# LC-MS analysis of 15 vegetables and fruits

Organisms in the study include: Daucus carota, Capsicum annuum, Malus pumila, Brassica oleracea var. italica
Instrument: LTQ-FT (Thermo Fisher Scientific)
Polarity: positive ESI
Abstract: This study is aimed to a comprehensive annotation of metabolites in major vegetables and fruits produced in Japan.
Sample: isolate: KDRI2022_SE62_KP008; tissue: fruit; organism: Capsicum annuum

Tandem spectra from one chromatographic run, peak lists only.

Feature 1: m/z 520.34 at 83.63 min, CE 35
502.35 → 100
183.94 → 32

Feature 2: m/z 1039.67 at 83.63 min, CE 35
520.39 → 100
502.34 → 33
534.39 → 7
623.40 → 6

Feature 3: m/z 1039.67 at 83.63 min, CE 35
520.33 → 100
502.36 → 36
521.39 → 31
623.27 → 9
503.37 → 8
534.38 → 8

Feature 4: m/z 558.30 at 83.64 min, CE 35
499.19 → 100

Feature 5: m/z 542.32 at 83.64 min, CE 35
483.27 → 100

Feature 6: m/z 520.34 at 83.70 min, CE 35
502.40 → 100
183.96 → 30

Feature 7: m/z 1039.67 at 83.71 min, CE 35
520.37 → 100
502.35 → 34
534.35 → 8
623.26 → 7

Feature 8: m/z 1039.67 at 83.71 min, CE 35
520.30 → 100
502.37 → 37
521.29 → 20
623.21 → 9
534.34 → 6
503.42 → 6

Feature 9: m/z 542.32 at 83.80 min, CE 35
483.26 → 100

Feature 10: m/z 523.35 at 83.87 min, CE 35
505.40 → 100
504.58 → 21
184.09 → 18
186.07 → 12
184.95 → 11
503.56 → 6

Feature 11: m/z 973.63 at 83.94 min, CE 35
674.63 → 100
955.92 → 79
659.98 → 64
653.34 → 57
665.29 → 47
426.47 → 34
452.17 → 29

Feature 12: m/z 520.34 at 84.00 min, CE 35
504.38 → 100
183.98 → 25
503.39 → 22
184.99 → 10
186.10 → 7
502.62 → 6

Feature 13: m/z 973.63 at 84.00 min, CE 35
522.70 → 100
954.52 → 70
955.54 → 67
455.19 → 38
911.35 → 35
927.87 → 29
453.43 → 24
956.84 → 16
520.10 → 16
841.81 → 14

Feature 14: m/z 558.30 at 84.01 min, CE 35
499.18 → 100

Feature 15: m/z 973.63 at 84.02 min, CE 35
823.91 → 100
956.77 → 89
695.82 → 79
956.07 → 61
363.27 → 37
650.77 → 37
794.61 → 10

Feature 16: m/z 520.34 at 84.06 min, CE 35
502.36 → 100
183.99 → 32

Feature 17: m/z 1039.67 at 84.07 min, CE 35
520.33 → 100
502.34 → 31
534.39 → 7
623.37 → 6

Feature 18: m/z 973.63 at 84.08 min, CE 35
955.41 → 100
520.62 → 52
946.31 → 52
485.72 → 38
923.56 → 37
793.34 → 30
504.72 → 23
408.43 → 23
738.40 → 20
369.18 → 17
928.88 → 17
591.55 → 11
623.33 → 11

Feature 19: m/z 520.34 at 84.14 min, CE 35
502.37 → 100
183.98 → 32

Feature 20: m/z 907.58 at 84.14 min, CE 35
454.13 → 100
313.21 → 18
436.19 → 15
667.20 → 12
807.45 → 8
856.38 → 8
793.90 → 7
889.16 → 6
861.09 → 6
846.13 → 6
340.67 → 4
661.62 → 4

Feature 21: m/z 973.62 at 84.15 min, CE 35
953.53 → 100
901.92 → 92
973.80 → 80
678.66 → 56
786.82 → 55
888.45 → 52
740.72 → 49
896.15 → 48
946.24 → 43
547.33 → 41
569.00 → 41
520.37 → 36
912.81 → 30
760.63 → 20

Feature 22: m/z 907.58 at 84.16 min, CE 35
454.26 → 100
455.29 → 81
681.31 → 64
903.49 → 48
436.04 → 41
570.48 → 38
505.39 → 27
313.35 → 26
616.64 → 22
890.12 → 21
543.38 → 21
859.42 → 18
438.04 → 16
631.29 → 14

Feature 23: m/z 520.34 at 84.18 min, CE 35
502.34 → 100
183.96 → 32

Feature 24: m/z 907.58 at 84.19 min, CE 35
454.31 → 100
313.22 → 76
436.11 → 44
453.70 → 42
615.36 → 24
629.36 → 13
720.42 → 12
587.54 → 10
733.04 → 10
411.37 → 10
864.36 → 10
393.60 → 9
888.87 → 8
389.14 → 8

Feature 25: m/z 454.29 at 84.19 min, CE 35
438.17 → 100
315.25 → 64
313.12 → 15
314.16 → 11
436.21 → 7

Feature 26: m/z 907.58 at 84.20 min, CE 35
454.37 → 100
455.22 → 61
436.21 → 25
359.91 → 23
397.60 → 19
872.16 → 16
697.51 → 16
631.55 → 14
890.11 → 9
818.54 → 9
725.48 → 8
493.41 → 7
435.33 → 7
729.45 → 6

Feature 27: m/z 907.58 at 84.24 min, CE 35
454.16 → 100
590.19 → 13
313.32 → 11
847.99 → 9
878.57 → 9
561.33 → 9
553.70 → 8
619.49 → 7
601.20 → 6
405.32 → 6
629.55 → 6
615.39 → 5
559.55 → 5
888.56 → 5

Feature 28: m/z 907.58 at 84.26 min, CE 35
454.22 → 100
881.07 → 71
455.41 → 69
437.13 → 69
631.40 → 54
681.82 → 49
595.70 → 41
872.04 → 38
747.63 → 32
861.85 → 30
829.56 → 29
876.51 → 28
728.22 → 22
751.21 → 22

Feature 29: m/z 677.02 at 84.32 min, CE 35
658.35 → 100
644.40 → 91
409.30 → 69
479.57 → 65
472.08 → 64
661.03 → 54
462.86 → 42
659.42 → 35
676.74 → 33
515.22 → 31
427.31 → 30
488.38 → 30
250.10 → 28
333.19 → 27

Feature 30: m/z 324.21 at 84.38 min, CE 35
268.11 → 100

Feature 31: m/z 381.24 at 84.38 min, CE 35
363.24 → 100
308.36 → 8
364.25 → 5
335.30 → 4

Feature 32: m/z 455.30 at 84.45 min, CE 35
437.14 → 100
314.29 → 61
313.26 → 12
394.16 → 5

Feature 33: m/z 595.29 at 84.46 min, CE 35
335.27 → 100
577.12 → 89
558.99 → 30
311.42 → 12
521.44 → 11
261.07 → 11
563.23 → 10
293.48 → 10
572.10 → 10
316.86 → 9
551.57 → 9
340.59 → 9
594.91 → 9
414.91 → 8

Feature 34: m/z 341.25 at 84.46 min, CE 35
325.17 → 100
307.31 → 8

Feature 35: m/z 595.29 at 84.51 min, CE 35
335.30 → 100
577.28 → 72
507.39 → 14
317.27 → 13
563.77 → 11
549.78 → 11
576.61 → 10
521.40 → 10
261.08 → 8
447.27 → 6
586.10 → 6
267.16 → 6
495.42 → 5
566.41 → 5

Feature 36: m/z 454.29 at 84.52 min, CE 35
437.11 → 100
314.36 → 33
313.37 → 6
394.19 → 6
408.89 → 5

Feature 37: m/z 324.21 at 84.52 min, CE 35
268.12 → 100

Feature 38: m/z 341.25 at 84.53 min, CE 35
325.19 → 100
307.19 → 8

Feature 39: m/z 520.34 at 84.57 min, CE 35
502.39 → 100
183.97 → 36

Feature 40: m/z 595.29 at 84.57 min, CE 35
335.30 → 100
577.10 → 38
317.18 → 11
407.37 → 9
559.26 → 8
261.01 → 7
213.15 → 7
534.74 → 6
196.93 → 6
331.34 → 6
554.20 → 5
495.13 → 5

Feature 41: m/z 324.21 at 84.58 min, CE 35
268.11 → 100

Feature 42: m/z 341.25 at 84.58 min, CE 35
325.21 → 100
307.25 → 8

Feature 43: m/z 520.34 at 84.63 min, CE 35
502.34 → 100
183.99 → 41

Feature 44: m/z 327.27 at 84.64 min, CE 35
310.16 → 100
282.32 → 7
250.07 → 7
292.36 → 5
214.14 → 5
228.03 → 4

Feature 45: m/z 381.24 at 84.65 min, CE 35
363.24 → 100
308.22 → 8
364.32 → 5
321.17 → 5

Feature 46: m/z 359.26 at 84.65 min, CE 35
341.33 → 100
251.29 → 17
340.65 → 13
247.27 → 9
265.29 → 8
323.20 → 7
121.11 → 4

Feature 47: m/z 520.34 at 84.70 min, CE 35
502.36 → 100
184.00 → 45

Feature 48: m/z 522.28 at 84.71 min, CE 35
337.24 → 100
504.30 → 32
503.35 → 17
184.01 → 9

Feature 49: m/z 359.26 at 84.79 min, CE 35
341.21 → 100
251.19 → 17
265.25 → 11
247.19 → 8
323.26 → 6

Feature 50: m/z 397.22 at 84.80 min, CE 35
379.25 → 100
378.01 → 13
380.46 → 13
337.35 → 12
257.22 → 11
243.07 → 11
309.23 → 10
161.05 → 9
213.08 → 8
303.31 → 8
339.22 → 7
148.99 → 6
267.13 → 6
356.13 → 6

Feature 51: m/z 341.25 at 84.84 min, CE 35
323.21 → 100
247.21 → 9
134.98 → 7
120.90 → 6
217.05 → 5
149.05 → 4

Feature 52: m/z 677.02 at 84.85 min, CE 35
658.50 → 100
311.13 → 85
613.14 → 79
659.64 → 53
632.42 → 51
509.63 → 43
367.30 → 42
640.89 → 40
505.74 → 40
391.48 → 39
399.28 → 39
649.31 → 33
559.11 → 30
497.40 → 29

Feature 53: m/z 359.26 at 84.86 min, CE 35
341.19 → 100
251.20 → 17
265.30 → 10
323.34 → 8
233.09 → 5

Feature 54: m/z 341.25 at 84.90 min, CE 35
323.25 → 100
247.34 → 8
135.06 → 8
120.97 → 5
217.16 → 5
149.05 → 5
305.32 → 4

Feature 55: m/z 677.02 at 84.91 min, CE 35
509.19 → 100
658.46 → 75
644.30 → 72
311.25 → 50
477.21 → 49
575.27 → 46
489.11 → 45
396.81 → 38
480.56 → 35
353.15 → 34
369.19 → 33
622.62 → 30
431.59 → 30
391.44 → 29

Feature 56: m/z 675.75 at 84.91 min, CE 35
657.32 → 100
629.13 → 38
637.64 → 35
331.02 → 30
554.36 → 29
400.30 → 28
471.25 → 26
613.29 → 22
631.62 → 21
487.55 → 19
476.91 → 18
526.42 → 18
402.47 → 17
615.68 → 16

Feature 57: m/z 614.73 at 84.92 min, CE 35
597.26 → 100
557.61 → 79
573.56 → 70
360.98 → 47
469.84 → 46
307.14 → 43
605.13 → 43
591.67 → 41
568.05 → 40
407.94 → 36
595.91 → 34
541.45 → 30
365.42 → 27
579.60 → 26

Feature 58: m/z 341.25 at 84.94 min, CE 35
323.25 → 100
247.21 → 8
135.04 → 7
121.02 → 6
217.14 → 5
149.03 → 4

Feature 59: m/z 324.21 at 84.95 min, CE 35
268.10 → 100

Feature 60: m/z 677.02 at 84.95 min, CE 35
658.56 → 100
311.17 → 60
391.35 → 58
623.49 → 56
641.31 → 47
448.95 → 45
630.33 → 42
517.22 → 39
413.42 → 37
275.11 → 36
193.10 → 36
281.02 → 36
627.30 → 32
427.08 → 31
